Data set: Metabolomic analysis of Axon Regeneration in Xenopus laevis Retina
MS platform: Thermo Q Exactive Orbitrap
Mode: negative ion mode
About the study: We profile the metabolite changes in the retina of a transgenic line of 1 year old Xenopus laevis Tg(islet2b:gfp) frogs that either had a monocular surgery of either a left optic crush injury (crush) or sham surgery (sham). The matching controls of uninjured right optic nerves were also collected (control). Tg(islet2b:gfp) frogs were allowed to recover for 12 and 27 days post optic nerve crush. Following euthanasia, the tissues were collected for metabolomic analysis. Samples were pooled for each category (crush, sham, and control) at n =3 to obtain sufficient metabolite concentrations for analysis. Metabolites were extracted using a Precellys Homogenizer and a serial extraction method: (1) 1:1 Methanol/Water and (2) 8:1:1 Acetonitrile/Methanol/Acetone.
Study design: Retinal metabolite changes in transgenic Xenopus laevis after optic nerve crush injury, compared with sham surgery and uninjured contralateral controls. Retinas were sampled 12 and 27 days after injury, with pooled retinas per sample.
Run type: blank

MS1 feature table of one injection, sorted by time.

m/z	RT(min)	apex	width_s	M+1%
264.9343	14.25	2.2e3	28	-
145.9486	14.25	2.0e3	22	-
257.0463	14.25	1.7e3	20	-
82.9706	14.28	4.4e4	9	-
102.9555	14.28	2.7e4	10	-
92.9267	14.28	2.1e4	16	-
94.9238	14.28	1.2e4	14	-
96.9863	14.28	6.3e3	16	-
98.9055	14.28	2.7e3	22	-
110.9745	14.28	2.3e3	18	-
221.8000	14.32	5.4e4	13	-
223.7981	14.32	5.3e4	10	-
225.7952	14.32	3.6e4	8	-
246.8048	14.32	2.4e4	10	-
244.8065	14.32	2.3e4	13	-
248.8021	14.32	6.9e3	15	-
227.7933	14.32	6.5e3	23	-
139.8958	14.32	5.2e3	18	-
267.8130	14.32	3.0e3	13	-
164.9005	14.32	2.5e3	21	-
159.8685	14.37	7.1e4	8	-
82.9706	14.37	3.9e4	8	-
105.9592	14.37	2.1e4	16	-
418.6051	14.37	7.7e3	38	-
179.8830	14.37	7.3e3	32	-
416.6082	14.37	5.8e3	36	-
154.9945	14.37	5.3e3	51	-
179.8786	14.37	3.8e3	10	-
156.8725	14.37	3.5e3	16	-
414.6113	14.37	3.0e3	25	-
434.5790	14.37	2.9e3	12	-
199.0063	14.37	2.3e3	19	-
923.0503	14.37	2.2e3	21	-
123.9101	14.37	1.7e3	17	-
158.9901	14.41	4.9e4	23	-
110.9988	14.41	4.7e4	32	-
173.0842	14.41	4.1e4	14	-
172.0829	14.41	2.8e4	8	-
114.9348	14.41	1.1e4	17	-
112.9822	14.41	9.4e3	23	-
